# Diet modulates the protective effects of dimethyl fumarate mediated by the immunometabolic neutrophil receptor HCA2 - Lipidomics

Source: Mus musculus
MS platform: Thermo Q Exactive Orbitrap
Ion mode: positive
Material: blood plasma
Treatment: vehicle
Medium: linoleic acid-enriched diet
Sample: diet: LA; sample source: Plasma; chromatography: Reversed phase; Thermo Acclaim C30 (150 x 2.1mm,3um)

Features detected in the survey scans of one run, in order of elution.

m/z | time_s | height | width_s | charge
1228.460 | 337 | 3.2e5 | 31 | -
932.608 | 337 | 2.9e5 | 42 | -
963.628 | 337 | 2.9e5 | 50 | -
1184.435 | 337 | 2.8e5 | 45 | 3
777.763 | 337 | 2.3e5 | 20 | -
624.447 | 340 | 1.1e6 | 11 | -
959.126 | 340 | 9.9e5 | 39 | 1
903.085 | 340 | 5.1e5 | 34 | 2
800.029 | 340 | 4.2e5 | 50 | -
881.576 | 340 | 4.0e5 | 49 | 2
888.584 | 340 | 4.0e5 | 51 | 1
971.970 | 340 | 3.1e5 | 32 | 3
1184.099 | 340 | 2.9e5 | 29 | 1
767.008 | 340 | 2.8e5 | 21 | -
921.600 | 340 | 2.7e5 | 53 | 2
799.776 | 340 | 2.5e5 | 47 | -
1015.996 | 340 | 2.5e5 | 35 | 3
737.482 | 342 | 1.1e6 | 11 | -
925.603 | 342 | 7.4e5 | 46 | 2
775.568 | 342 | 6.2e5 | 17 | -
822.042 | 342 | 5.5e5 | 53 | -
796.549 | 342 | 5.5e5 | 15 | -
877.325 | 342 | 5.1e5 | 43 | 2
1199.110 | 342 | 3.7e5 | 30 | -
902.834 | 342 | 3.7e5 | 48 | 2
870.571 | 342 | 3.7e5 | 26 | 2
957.295 | 342 | 3.7e5 | 26 | 3
1030.672 | 342 | 3.1e5 | 21 | -
899.339 | 342 | 2.8e5 | 50 | 2
838.559 | 342 | 2.8e5 | 27 | -
1197.767 | 342 | 2.3e5 | 38 | -
755.561 | 345 | 5.9e6 | 11 | 1
782.498 | 345 | 3.8e6 | 14 | 1
760.516 | 345 | 3.6e6 | 12 | 1
480.278 | 345 | 2.5e6 | 8 | -
750.508 | 345 | 1.8e6 | 11 | 1
738.534 | 345 | 1.5e6 | 8 | -
498.289 | 345 | 1.4e6 | 8 | -
610.421 | 345 | 1.3e6 | 11 | -
850.484 | 345 | 1.1e6 | 12 | 1
844.306 | 345 | 7.2e5 | 45 | 2
772.490 | 345 | 6.9e5 | 8 | -
780.554 | 345 | 6.9e5 | 8 | -
915.604 | 345 | 6.2e5 | 19 | -
820.547 | 345 | 6.2e5 | 14 | -
918.472 | 345 | 6.2e5 | 12 | -
937.364 | 345 | 5.8e5 | 35 | -
866.571 | 345 | 4.6e5 | 49 | 2
834.055 | 345 | 4.5e5 | 30 | -
859.562 | 345 | 4.0e5 | 26 | 2
986.645 | 345 | 4.0e5 | 34 | -
891.828 | 345 | 4.0e5 | 38 | 2
720.520 | 345 | 3.9e5 | 14 | -
942.619 | 345 | 3.8e5 | 32 | 3
1228.125 | 345 | 3.7e5 | 21 | 1
818.588 | 345 | 3.7e5 | 33 | -
1228.797 | 345 | 3.5e5 | 26 | -
309.278 | 345 | 3.2e5 | 74 | -
1001.321 | 345 | 3.2e5 | 31 | -
1095.375 | 345 | 3.2e5 | 32 | 1
910.093 | 345 | 3.2e5 | 18 | 2
900.093 | 345 | 3.1e5 | 23 | -
959.878 | 345 | 3.0e5 | 38 | -
1169.086 | 345 | 2.8e5 | 28 | 3
837.549 | 345 | 2.4e5 | 53 | -
776.580 | 348 | 2.8e6 | 12 | 1
740.445 | 348 | 1.1e6 | 14 | -
789.274 | 348 | 6.9e5 | 38 | -
822.796 | 348 | 6.2e5 | 35 | -
767.260 | 348 | 5.2e5 | 48 | -
827.527 | 348 | 5.1e5 | 12 | -
880.820 | 348 | 4.6e5 | 14 | 2
927.943 | 348 | 4.1e5 | 32 | 3
1140.073 | 348 | 4.1e5 | 22 | 3
1198.775 | 348 | 4.0e5 | 24 | 1
746.533 | 348 | 3.9e5 | 21 | -
1214.121 | 348 | 3.8e5 | 29 | -
1168.750 | 348 | 3.6e5 | 30 | -
910.344 | 348 | 3.4e5 | 29 | -
891.575 | 348 | 3.2e5 | 50 | 2
870.317 | 348 | 3.2e5 | 41 | 2
521.381 | 348 | 3.1e5 | 14 | -
848.809 | 348 | 2.9e5 | 27 | -
1022.335 | 348 | 2.6e5 | 45 | -
888.836 | 348 | 2.6e5 | 47 | -
1081.706 | 348 | 2.5e5 | 26 | -
1125.061 | 348 | 2.5e5 | 30 | 3
932.356 | 348 | 2.4e5 | 53 | 2
878.583 | 348 | 2.3e5 | 22 | -
360.323 | 351 | 1.0e7 | 11 | -
673.528 | 351 | 8.7e6 | 14 | 1
606.449 | 351 | 5.6e6 | 14 | 1
695.510 | 351 | 2.4e6 | 17 | 1
1344.764 | 351 | 2.1e6 | 11 | 1
698.661 | 351 | 2.0e6 | 8 | -
1366.746 | 351 | 1.4e6 | 11 | 1
628.431 | 351 | 9.0e5 | 17 | 1
855.313 | 351 | 7.5e5 | 47 | 2
1361.792 | 351 | 6.9e5 | 11 | -
811.287 | 351 | 6.7e5 | 44 | -
